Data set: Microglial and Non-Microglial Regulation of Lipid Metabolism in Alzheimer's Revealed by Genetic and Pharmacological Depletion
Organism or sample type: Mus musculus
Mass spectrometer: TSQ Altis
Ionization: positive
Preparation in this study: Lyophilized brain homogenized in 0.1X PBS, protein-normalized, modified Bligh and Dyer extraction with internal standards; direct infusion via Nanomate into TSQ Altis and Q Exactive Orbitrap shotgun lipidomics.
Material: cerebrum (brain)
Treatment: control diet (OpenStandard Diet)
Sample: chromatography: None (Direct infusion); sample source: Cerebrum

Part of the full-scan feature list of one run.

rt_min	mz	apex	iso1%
0.13	966.4	2.5e5	-
0.15	640.7	2.3e5	-
0.15	512.7	2.2e5	-
0.17	612.2	2.4e5	-
0.17	642.7	2.2e5	-
0.17	986.3	1.8e5	-
0.18	951.3	2.6e5	-
0.18	666.5	2.6e5	-
0.18	877.3	2.3e5	-
0.20	961.8	2.6e5	-
0.20	974.3	2.4e5	-
0.20	522.2	2.3e5	-
0.22	960.4	2.7e5	-
0.22	920.0	2.7e5	-
0.22	993.9	2.3e5	-
0.22	962.2	2.2e5	-
0.22	880.0	2.1e5	-
0.22	993.1	2.1e5	-
0.22	896.9	2.1e5	-
0.23	859.2	2.8e5	-
0.23	933.4	2.4e5	-
0.23	570.8	2.2e5	-
0.25	894.0	2.7e5	-
0.25	991.2	2.6e5	-
0.25	862.4	2.5e5	-
0.25	606.1	2.4e5	-
0.25	665.7	2.3e5	-
0.25	916.3	2.1e5	-
0.27	887.9	2.6e5	-
0.27	988.8	2.4e5	-
0.28	926.5	2.7e5	-
0.28	588.8	2.7e5	-
0.28	934.3	2.7e5	-
0.28	521.5	2.3e5	-
0.32	979.0	2.7e5	-
0.32	967.6	2.4e5	-
0.32	566.5	2.4e5	-
0.32	998.0	2.0e5	-
0.33	876.1	2.8e5	-
0.33	689.9	2.6e5	-
0.33	880.3	2.6e5	-
0.33	909.0	2.6e5	-
0.33	576.1	2.4e5	-
0.33	592.6	2.0e5	-
0.35	960.1	2.7e5	-
0.35	662.8	2.7e5	-
0.35	935.2	2.6e5	-
0.35	994.0	2.6e5	-
0.35	678.0	2.5e5	-
0.35	977.2	2.5e5	-
0.37	965.0	2.6e5	-
0.37	644.8	2.5e5	-
0.37	578.6	2.1e5	-
0.37	639.8	2.0e5	-
0.37	556.9	1.9e5	-
0.37	666.2	1.9e5	-
0.38	935.7	2.8e5	-
0.38	993.5	2.7e5	-
0.38	969.6	2.4e5	-
0.38	576.9	2.3e5	-
0.38	555.3	1.7e5	-
0.40	929.3	2.6e5	-
0.40	619.1	2.5e5	-
0.40	952.3	2.5e5	-
0.40	984.2	2.4e5	-
0.40	940.0	2.0e5	-
0.42	991.1	2.7e5	-
0.42	924.8	2.7e5	-
0.42	980.8	2.6e5	-
0.42	637.2	2.4e5	-
0.42	678.7	2.3e5	-
0.42	568.9	2.1e5	-
0.42	523.4	1.9e5	-
0.43	932.9	2.7e5	-
0.43	727.2	2.7e5	-
0.43	982.6	2.6e5	-
0.43	987.1	2.4e5	-
0.43	620.5	2.2e5	-
0.43	921.1	2.2e5	-
0.45	910.2	2.8e5	91
0.45	980.4	2.7e5	-
0.45	879.8	2.6e5	-
0.45	587.9	2.4e5	-
0.45	983.0	2.0e5	-
0.45	671.8	1.9e5	-
0.45	506.4	1.7e5	-
0.45	589.1	1.6e5	-
0.47	941.9	2.7e5	-
0.47	887.1	2.7e5	-
0.47	566.2	2.6e5	-
0.47	609.1	2.6e5	-
0.47	953.9	2.6e5	-
0.47	967.1	2.5e5	-
0.47	655.3	2.5e5	-
0.47	521.4	2.5e5	-
0.47	614.7	2.3e5	-
0.47	583.5	2.3e5	-
0.47	518.9	2.1e5	-
0.47	965.5	1.8e5	-
0.47	568.2	1.7e5	-
